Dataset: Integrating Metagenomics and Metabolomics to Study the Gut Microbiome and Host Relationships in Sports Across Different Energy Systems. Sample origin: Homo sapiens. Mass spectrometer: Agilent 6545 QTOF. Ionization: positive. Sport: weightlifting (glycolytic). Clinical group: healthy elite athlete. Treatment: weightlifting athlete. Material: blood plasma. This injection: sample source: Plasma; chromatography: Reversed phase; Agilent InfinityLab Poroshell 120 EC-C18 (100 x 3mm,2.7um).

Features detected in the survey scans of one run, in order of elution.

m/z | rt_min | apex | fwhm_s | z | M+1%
118.942 | 5.44 | 1.4e3 | 8 | - | -
227.129 | 5.46 | 1.2e3 | 4 | - | -
532.297 | 5.51 | 5.2e3 | 4 | - | -
286.131 | 5.53 | 7.1e3 | 4 | - | -
568.245 | 5.53 | 6.5e3 | 3 | - | -
293.139 | 5.53 | 6.0e3 | 3 | - | -
583.255 | 5.53 | 4.4e3 | 4 | - | -
227.118 | 5.53 | 4.0e3 | 3 | - | -
279.141 | 5.53 | 3.6e3 | 3 | - | -
213.102 | 5.53 | 1.8e3 | 4 | - | -
105.070 | 5.54 | 1.3e3 | 17 | - | -
286.201 | 5.59 | 7.0e3 | 5 | - | -
67.998 | 5.59 | 1.4e3 | 4 | - | -
576.322 | 5.68 | 6.1e3 | 4 | 1 | 23
149.023 | 5.69 | 1.4e3 | 5 | - | -
97.953 | 5.69 | 1.3e3 | 4 | - | -
97.008 | 5.71 | 1.9e3 | 12 | - | -
102.013 | 5.71 | 1.4e3 | 11 | - | -
165.055 | 5.71 | 1.2e3 | 9 | - | -
363.217 | 5.72 | 1.4e3 | 4 | - | -
585.269 | 5.74 | 1.5e3 | 4 | - | -
620.349 | 5.82 | 5.5e3 | 4 | 1 | 23
116.976 | 5.84 | 1.3e3 | 11 | - | -
75.946 | 5.86 | 2.7e3 | 6 | - | -
301.119 | 5.86 | 1.2e3 | 5 | - | -
286.201 | 5.91 | 3.4e3 | 4 | - | -
331.205 | 5.94 | 1.7e3 | 4 | - | -
664.375 | 5.96 | 3.3e3 | 4 | - | -
310.202 | 5.97 | 3.3e3 | 5 | 1 | 16
133.065 | 6.01 | 1.2e3 | 6 | - | -
416.352 | 6.02 | 2.6e3 | 4 | - | -
299.139 | 6.04 | 2.0e3 | 7 | - | -
708.401 | 6.07 | 1.4e3 | 4 | - | -
119.089 | 6.12 | 1.7e3 | 11 | - | -
130.066 | 6.20 | 2.3e3 | 5 | - | -
273.222 | 6.22 | 4.9e3 | 5 | 1 | 31
255.211 | 6.22 | 3.1e3 | 5 | - | -
615.247 | 6.22 | 2.9e3 | 4 | - | -
70.942 | 6.22 | 2.3e3 | 36 | - | -
299.139 | 6.22 | 1.9e3 | 4 | - | -
88.952 | 6.22 | 1.6e3 | 12 | - | -
488.051 | 6.24 | 1.4e3 | 4 | - | -
464.218 | 6.25 | 2.9e3 | 4 | - | -
599.287 | 6.27 | 1.5e3 | 6 | - | -
121.064 | 6.32 | 3.8e3 | 5 | - | -
229.143 | 6.34 | 5.4e3 | 3 | - | -
255.210 | 6.34 | 2.6e3 | 4 | - | -
72.946 | 6.34 | 2.1e3 | 69 | - | -
144.102 | 6.34 | 2.1e3 | 4 | - | -
361.201 | 6.37 | 4.4e3 | 4 | - | -
102.092 | 6.42 | 1.6e3 | 10 | - | -
472.038 | 6.43 | 1.4e3 | 4 | - | -
332.243 | 6.45 | 7.2e3 | 4 | 1 | 23
464.219 | 6.45 | 1.5e3 | 6 | - | -
647.270 | 6.47 | 2.1e3 | 4 | - | -
470.041 | 6.55 | 1.6e3 | 6 | - | -
312.217 | 6.57 | 2.6e3 | 4 | - | -
98.961 | 6.57 | 2.3e3 | 30 | - | -
294.008 | 6.57 | 1.8e3 | 6 | - | -
99.958 | 6.57 | 1.4e3 | 78 | - | -
112.100 | 6.57 | 1.4e3 | 11 | - | -
109.101 | 6.57 | 1.2e3 | 6 | - | -
488.051 | 6.58 | 2.6e3 | 6 | 1 | 36
231.044 | 6.58 | 1.5e3 | 8 | - | -
230.037 | 6.58 | 1.3e3 | 7 | - | -
223.152 | 6.60 | 1.4e3 | 7 | - | -
72.946 | 6.63 | 1.7e3 | 7 | - | -
302.234 | 6.67 | 9.1e3 | 4 | - | -
330.228 | 6.67 | 1.6e3 | 5 | - | -
118.943 | 6.67 | 1.2e3 | 29 | - | -
221.190 | 6.68 | 3.0e3 | 9 | - | -
299.140 | 6.68 | 1.5e3 | 6 | - | -
312.217 | 6.73 | 5.2e3 | 3 | - | -
302.233 | 6.80 | 3.0e3 | 7 | - | -
157.050 | 6.83 | 2.8e3 | 7 | - | -
299.110 | 6.83 | 2.3e3 | 5 | - | -
77.941 | 6.86 | 1.6e3 | 12 | - | -
105.071 | 6.90 | 1.3e3 | 5 | - | -
270.279 | 6.93 | 1.6e3 | 5 | - | -
299.140 | 6.95 | 1.3e3 | 7 | - | -
113.964 | 6.96 | 2.5e3 | 17 | - | -
67.998 | 6.96 | 1.3e3 | 10 | - | -
229.170 | 6.98 | 1.8e3 | 5 | - | -
233.111 | 6.98 | 1.7e3 | 5 | - | -
253.195 | 7.00 | 7.0e3 | 4 | - | -
464.120 | 7.00 | 3.3e3 | 4 | - | -
505.147 | 7.00 | 3.0e3 | 4 | 1 | 25
107.086 | 7.00 | 1.8e3 | 6 | - | -
489.173 | 7.00 | 1.7e3 | 4 | - | -
270.199 | 7.00 | 1.7e3 | 5 | - | -
121.101 | 7.00 | 1.3e3 | 18 | - | -
213.164 | 7.00 | 1.2e3 | 4 | - | -
156.974 | 7.00 | 1.2e3 | 14 | - | -
102.091 | 7.03 | 1.7e3 | 7 | - | -
149.059 | 7.06 | 1.9e3 | 5 | - | -
96.045 | 7.06 | 1.2e3 | 5 | - | -
333.107 | 7.08 | 3.3e3 | 6 | - | -
210.022 | 7.08 | 3.2e3 | 5 | - | -
354.052 | 7.08 | 2.3e3 | 4 | - | -
153.001 | 7.08 | 2.1e3 | 6 | - | -
163.074 | 7.08 | 1.8e3 | 6 | - | -
168.995 | 7.08 | 1.7e3 | 5 | - | -
123.056 | 7.08 | 1.5e3 | 4 | - | -
109.101 | 7.09 | 2.5e3 | 4 | - | -
180.077 | 7.11 | 2.9e3 | 4 | - | -
137.034 | 7.13 | 7.6e3 | 4 | - | -
613.303 | 7.16 | 2.5e3 | 4 | - | -
117.935 | 7.16 | 1.3e3 | 11 | - | -
198.185 | 7.18 | 4.4e3 | 4 | - | -
226.181 | 7.18 | 4.0e3 | 4 | - | -
266.173 | 7.18 | 2.0e3 | 4 | - | -
163.149 | 7.18 | 1.6e3 | 8 | - | -
151.075 | 7.19 | 1.7e3 | 7 | - | -
479.301 | 7.21 | 3.3e3 | 3 | - | -
414.299 | 7.21 | 1.6e3 | 4 | - | -
128.951 | 7.23 | 1.2e3 | 19 | - | -
294.169 | 7.24 | 2.0e3 | 4 | - | -
255.159 | 7.26 | 4.9e3 | 4 | - | -
72.946 | 7.26 | 1.9e3 | 69 | - | -
283.242 | 7.28 | 4.7e3 | 5 | 1 | 22
358.259 | 7.28 | 1.4e3 | 14 | - | -
338.233 | 7.29 | 1.7e3 | 5 | - | -
161.133 | 7.29 | 1.2e3 | 4 | - | -
106.942 | 7.33 | 2.0e3 | 5 | - | -
77.039 | 7.34 | 1.8e3 | 7 | - | -
105.034 | 7.34 | 1.4e3 | 6 | - | -
149.059 | 7.36 | 1.3e3 | 5 | - | -
161.096 | 7.37 | 1.4e3 | 5 | - | -
133.065 | 7.37 | 1.3e3 | 8 | - | -
165.055 | 7.41 | 1.3e3 | 5 | - | -
102.092 | 7.44 | 1.5e3 | 10 | - | -
222.112 | 7.46 | 2.2e3 | 4 | - | -
85.945 | 7.47 | 1.8e3 | 22 | - | -
246.153 | 7.49 | 2.0e3 | 8 | - | -
207.175 | 7.51 | 2.3e3 | 42 | - | -
181.086 | 7.52 | 3.4e3 | 4 | - | -
738.067 | 7.52 | 2.8e3 | 11 | - | -
414.301 | 7.52 | 2.0e3 | 5 | - | -
512.268 | 7.54 | 3.0e3 | 5 | - | -
919.928 | 7.54 | 1.4e3 | 15 | - | -
829.698 | 7.56 | 7.5e3 | 10 | - | -
829.823 | 7.56 | 6.9e3 | 9 | - | -
948.083 | 7.56 | 6.7e3 | 10 | 1 | 8
737.622 | 7.56 | 5.2e3 | 11 | 3 | 72
948.367 | 7.56 | 4.8e3 | 12 | - | -
948.511 | 7.56 | 3.7e3 | 10 | - | -
830.200 | 7.56 | 3.4e3 | 13 | - | -
257.227 | 7.56 | 3.2e3 | 3 | - | -
947.796 | 7.56 | 2.8e3 | 13 | 1 | 65
664.161 | 7.56 | 1.9e3 | 14 | - | -
664.062 | 7.56 | 1.9e3 | 11 | - | -
830.326 | 7.56 | 1.8e3 | 17 | - | -
919.779 | 7.56 | 1.8e3 | 6 | - | -
737.395 | 7.56 | 1.7e3 | 10 | - | -
947.655 | 7.56 | 1.6e3 | 5 | - | -
920.067 | 7.56 | 1.6e3 | 7 | - | -
715.611 | 7.56 | 1.3e3 | 10 | - | -
805.187 | 7.56 | 1.3e3 | 9 | - | -
920.210 | 7.56 | 1.2e3 | 12 | - | -
664.261 | 7.56 | 1.2e3 | 10 | - | -
829.949 | 7.57 | 7.1e3 | 8 | - | -
947.939 | 7.57 | 6.4e3 | 9 | - | -
948.224 | 7.57 | 6.3e3 | 10 | 1 | 7
829.447 | 7.57 | 4.1e3 | 12 | - | -
737.402 | 7.57 | 3.6e3 | 7 | 3 | 194
948.652 | 7.57 | 2.9e3 | 6 | - | -
804.935 | 7.57 | 2.4e3 | 11 | - | -
715.503 | 7.57 | 1.5e3 | 7 | - | -
919.641 | 7.57 | 1.5e3 | 5 | - | -
1072.738 | 7.57 | 1.2e3 | 7 | 2 | 73
584.263 | 7.59 | 7.5e3 | 4 | - | -
829.573 | 7.59 | 5.0e3 | 14 | 2 | 83
607.253 | 7.59 | 4.9e3 | 4 | 1 | 40
737.513 | 7.59 | 3.9e3 | 12 | 3 | 119
638.183 | 7.59 | 3.9e3 | 4 | - | -
637.173 | 7.59 | 3.2e3 | 4 | - | -
639.189 | 7.59 | 3.0e3 | 4 | - | -
301.155 | 7.59 | 1.7e3 | 4 | - | -
663.965 | 7.59 | 1.6e3 | 9 | - | -
119.088 | 7.59 | 1.2e3 | 16 | - | -
583.255 | 7.61 | 3.2e3 | 5 | - | -
804.812 | 7.61 | 1.3e3 | 11 | 2 | 76
830.450 | 7.62 | 2.0e3 | 9 | - | -
738.181 | 7.62 | 1.6e3 | 11 | - | -
948.658 | 7.64 | 2.2e3 | 8 | - | -
209.117 | 7.66 | 5.0e3 | 4 | - | -
251.128 | 7.66 | 2.8e3 | 4 | - | -
55.935 | 7.66 | 2.4e3 | 7 | - | -
412.284 | 7.67 | 1.4e3 | 3 | - | -
430.297 | 7.67 | 1.3e3 | 5 | - | -
266.247 | 7.71 | 2.3e3 | 4 | - | -
315.134 | 7.71 | 1.2e3 | 6 | - | -
106.943 | 7.75 | 2.1e3 | 10 | - | -
805.181 | 7.77 | 1.3e3 | 9 | - | -
177.128 | 7.80 | 3.7e3 | 4 | 1 | 17
149.024 | 7.80 | 1.9e3 | 7 | - | -
340.250 | 7.82 | 1.9e3 | 4 | - | -
118.943 | 7.82 | 1.4e3 | 15 | - | -
173.096 | 7.82 | 1.3e3 | 6 | - | -
246.032 | 7.85 | 5.3e3 | 4 | - | -
